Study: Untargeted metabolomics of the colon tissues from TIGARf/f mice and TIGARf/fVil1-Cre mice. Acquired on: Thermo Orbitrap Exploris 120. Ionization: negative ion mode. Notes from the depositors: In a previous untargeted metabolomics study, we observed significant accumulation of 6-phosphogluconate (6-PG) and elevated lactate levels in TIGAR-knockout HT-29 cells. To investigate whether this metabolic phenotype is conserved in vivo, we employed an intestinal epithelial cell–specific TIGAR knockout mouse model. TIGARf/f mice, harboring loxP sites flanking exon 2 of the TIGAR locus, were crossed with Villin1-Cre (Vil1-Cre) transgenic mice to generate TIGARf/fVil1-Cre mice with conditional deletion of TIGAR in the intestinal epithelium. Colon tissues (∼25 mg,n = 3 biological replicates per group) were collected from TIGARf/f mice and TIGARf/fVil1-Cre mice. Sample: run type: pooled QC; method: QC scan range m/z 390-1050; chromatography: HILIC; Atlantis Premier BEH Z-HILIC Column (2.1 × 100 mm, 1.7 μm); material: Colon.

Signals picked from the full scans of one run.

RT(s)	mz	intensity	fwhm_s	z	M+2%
32	810.528	2.5e4	5	-	-
32	506.289	2.4e4	6	-	-
32	609.396	2.4e4	5	-	-
32	832.364	1.4e4	4	-	-
32	1026.215	1.4e4	3	-	-
32	599.891	1.3e4	5	-	-
32	605.840	1.2e4	6	-	-
32	925.262	5.5e4	5	1	-
32	509.289	2.7e4	4	-	-
32	756.191	2.2e4	6	-	-
32	668.240	2.2e4	5	-	-
32	463.283	1.6e4	5	-	-
32	414.212	1.6e4	3	-	-
32	525.926	1.2e4	5	-	-
32	667.355	5.5e4	4	1	-
32	837.309	2.5e4	5	-	-
32	856.257	1.6e4	5	-	-
32	941.236	1.5e4	3	-	-
33	606.377	5.5e4	5	1	-
33	437.267	5.1e4	4	1	-
33	831.360	5.1e4	4	-	-
33	833.516	4.8e4	4	-	-
33	834.527	4.7e4	5	1	-
33	626.346	4.2e4	3	1	-
33	552.273	3.5e4	8	-	-
33	1010.240	3.3e4	5	-	-
33	881.517	2.9e4	4	1	-
33	611.412	2.4e4	5	-	-
33	753.217	2.3e4	4	-	-
33	750.242	2.3e4	4	-	-
33	670.330	2.2e4	5	-	-
33	755.305	1.9e4	5	-	-
33	390.272	1.7e4	3	-	-
33	747.268	1.7e4	5	-	-
33	686.364	1.7e4	2	-	-
33	665.264	1.6e4	2	-	-
33	520.229	5.8e4	2	-	-
33	522.244	5.5e4	4	-	-
33	640.208	5.5e4	3	1	-
33	652.323	5.2e4	2	-	-
33	471.311	5.1e4	5	1	-
33	749.357	5.1e4	4	1	-
33	660.348	4.8e4	3	-	-
33	528.309	4.7e4	2	-	-
33	884.536	4.5e4	6	-	-
33	724.300	4.2e4	2	1	-
33	473.327	3.8e4	5	-	-
33	828.386	3.6e4	4	-	-
33	622.334	3.5e4	4	-	-
33	642.298	3.3e4	3	-	-
33	551.346	3.3e4	4	-	-
33	834.335	3.3e4	4	-	-
33	1049.677	3.2e4	2	-	-
33	983.216	2.7e4	4	-	-
33	650.365	2.7e4	4	-	-
33	495.272	2.6e4	3	-	-
33	548.259	2.6e4	4	-	-
33	894.255	2.6e4	3	-	-
33	599.257	2.6e4	3	-	-
33	545.286	2.5e4	3	-	-
33	630.377	2.4e4	6	-	-
33	571.336	2.4e4	4	-	-
33	560.329	2.4e4	4	-	-
33	492.345	2.1e4	3	-	-
33	1040.166	2.0e4	11	-	-
33	680.354	2.0e4	5	-	-
33	882.358	2.0e4	3	-	-
33	744.367	2.0e4	4	-	-
33	671.214	1.9e4	6	-	-
33	501.321	1.9e4	4	-	-
33	566.342	1.9e4	4	-	-
33	615.280	1.7e4	6	-	-
33	814.263	1.7e4	2	-	-
33	485.068	1.5e4	4	-	-
33	747.343	1.4e4	3	-	-
34	785.233	5.7e4	2	1	-
34	556.325	5.3e4	3	-	-
34	725.185	5.0e4	11	-	-
34	740.492	4.7e4	1	-	-
34	558.206	4.6e4	3	-	-
34	612.304	4.5e4	2	-	-
34	476.202	4.5e4	3	-	-
34	810.163	4.1e4	3	-	-
34	637.234	4.0e4	3	-	-
34	643.183	4.0e4	3	-	-
34	719.237	3.9e4	3	-	-
34	885.331	3.9e4	3	-	-
34	697.282	3.7e4	3	-	-
34	466.293	3.7e4	2	-	-
34	555.230	3.6e4	3	-	-
34	595.224	3.4e4	3	-	-
34	810.286	3.4e4	4	-	-
34	779.285	3.4e4	2	-	-
34	466.329	3.0e4	3	-	-
34	473.229	2.6e4	3	-	-
34	738.185	2.5e4	2	-	-
34	838.267	2.4e4	5	-	-
34	584.358	2.2e4	4	-	-
34	505.255	2.1e4	4	-	-
34	536.261	2.1e4	3	-	-
